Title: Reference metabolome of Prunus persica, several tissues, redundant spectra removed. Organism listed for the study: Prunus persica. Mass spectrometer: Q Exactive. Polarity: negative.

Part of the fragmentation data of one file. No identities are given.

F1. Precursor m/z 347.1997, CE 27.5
ms2 = {
    92.1017: 100,
    170.1069: 42,
    170.8072: 39,
    219.8976: 47,
    292.2607: 46,
    311.2248: 75
}

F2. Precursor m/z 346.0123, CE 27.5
ms2 = {
    59.0139: 28,
    60.0172: 3,
    61.9884: 100,
    201.0261: 4,
    202.0277: 9,
    203.0233: 8,
    204.0003: 31,
    204.0268: 3
}

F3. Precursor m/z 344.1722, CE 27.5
ms2 = {
    59.0139: 44,
    122.0327: 47,
    217.0724: 79,
    292.0849: 46,
    301.1683: 100
}

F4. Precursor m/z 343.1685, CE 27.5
ms2 = {
    59.0138: 100,
    121.0298: 48,
    283.2648: 8
}

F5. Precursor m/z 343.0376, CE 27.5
ms2 = {
    59.0139: 100,
    157.0358: 7,
    159.0152: 5,
    201.0259: 74,
    343.0375: 2
}

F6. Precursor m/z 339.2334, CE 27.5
ms2 = {
    163.1130: 100,
    339.2338: 34
}

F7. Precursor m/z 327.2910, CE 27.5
ms2 = {
    267.2690: 1,
    309.2820: 1,
    325.2734: 1,
    327.2908: 100
}

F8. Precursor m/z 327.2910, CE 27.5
ms2 = {
    59.0139: 100,
    77.0764: 15,
    162.8395: 23,
    269.1767: 18,
    273.9900: 17,
    312.8162: 16,
    327.2898: 83
}

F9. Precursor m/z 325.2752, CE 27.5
ms2 = {
    59.0138: 1,
    60.0326: 1,
    74.0688: 1,
    98.0576: 1,
    183.0123: 5,
    265.2172: 9,
    265.2516: 1,
    307.6700: 1,
    325.2753: 100
}

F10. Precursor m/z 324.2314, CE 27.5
ms2 = {
    61.9884: 98,
    92.1077: 92,
    134.8725: 70,
    135.0814: 100,
    136.0863: 84
}

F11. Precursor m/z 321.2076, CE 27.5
ms2 = {
    59.0139: 100,
    321.2079: 53
}

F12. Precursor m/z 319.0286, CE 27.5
ms2 = {
    68.9958: 100,
    112.9857: 91
}

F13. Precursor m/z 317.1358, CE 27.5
ms2 = {
    61.9884: 100,
    209.1184: 3,
    227.1292: 6
}

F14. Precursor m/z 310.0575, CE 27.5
ms2 = {
    84.0455: 2,
    93.0347: 88,
    128.0357: 1,
    137.0246: 100
}

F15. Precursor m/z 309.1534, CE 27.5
ms2 = {
    59.0139: 1,
    148.0532: 47,
    179.0175: 8,
    180.0430: 100,
    309.1525: 5
}

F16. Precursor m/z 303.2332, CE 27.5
ms2 = {
    50.8726: 2,
    65.7071: 2,
    72.4028: 2,
    74.7638: 2,
    77.7720: 2,
    120.2423: 2,
    128.8161: 2,
    138.3741: 2,
    139.8939: 2,
    303.2336: 100
}

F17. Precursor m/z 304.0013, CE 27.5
ms2 = {
    59.0139: 85,
    60.0172: 9,
    61.9884: 100,
    78.9591: 1,
    117.0049: 2,
    117.0229: 4,
    118.0056: 2,
    119.0020: 5,
    134.9706: 1,
    136.9401: 4,
    159.0152: 13,
    160.0163: 27,
    161.0124: 25,
    161.9898: 20,
    162.0163: 7,
    178.9509: 1,
    202.0276: 6,
    203.0238: 5,
    204.0004: 4,
    204.0272: 4,
    230.0431: 1,
    303.9998: 8
}

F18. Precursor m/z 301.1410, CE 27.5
ms2 = {
    61.9884: 100,
    211.1346: 1
}

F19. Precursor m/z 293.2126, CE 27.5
ms2 = {
    75.9587: 1,
    79.9573: 2,
    92.1080: 1,
    96.9601: 59,
    139.1129: 2,
    153.1283: 2,
    191.1809: 6,
    220.1469: 6,
    221.1545: 7,
    236.1062: 1,
    293.2128: 100
}

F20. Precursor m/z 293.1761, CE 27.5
ms2 = {
    71.0139: 5,
    148.0532: 2,
    164.0846: 1,
    177.0922: 7,
    192.1160: 8,
    205.1238: 10,
    207.1389: 1,
    218.0948: 2,
    220.1473: 57,
    221.1551: 100,
    236.1058: 50,
    293.1764: 8
}

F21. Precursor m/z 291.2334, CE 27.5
ms2 = {
    53.9578: 2,
    55.9938: 2,
    59.0139: 34,
    65.9467: 2,
    121.0297: 3,
    192.1039: 3,
    208.9312: 15,
    291.2335: 100
}

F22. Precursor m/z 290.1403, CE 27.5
ms2 = {
    59.0139: 49,
    97.0659: 100,
    185.0977: 4,
    203.1077: 3
}

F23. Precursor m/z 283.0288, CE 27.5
ms2 = {
    59.0139: 100,
    157.0359: 5,
    159.0155: 5,
    201.0259: 64
}

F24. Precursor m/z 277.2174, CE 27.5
ms2 = {
    91.2750: 1,
    121.9115: 1,
    148.4587: 1,
    152.6408: 1,
    157.0404: 1,
    277.2177: 100
}

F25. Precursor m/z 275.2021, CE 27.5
ms2 = {
    55.9699: 2,
    58.9694: 2,
    58.9819: 2,
    59.0139: 4,
    73.0116: 2,
    275.2021: 100
}

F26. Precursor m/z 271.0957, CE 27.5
ms2 = {
    55.0456: 50,
    59.0140: 53,
    61.9756: 47,
    71.0138: 56,
    109.0294: 52,
    155.0719: 100,
    265.2623: 54
}

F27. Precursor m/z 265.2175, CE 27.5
ms2 = {
    59.0139: 11,
    79.0666: 5,
    96.9600: 9,
    103.9464: 5,
    162.8400: 6,
    204.2493: 5,
    205.1596: 10,
    225.0374: 5,
    265.2173: 100
}

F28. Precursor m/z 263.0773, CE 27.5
ms2 = {
    59.0140: 100,
    73.0296: 1
}

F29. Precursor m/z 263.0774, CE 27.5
ms2 = {
    59.0139: 100
}

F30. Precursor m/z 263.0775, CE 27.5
ms2 = {
    59.0139: 100
}
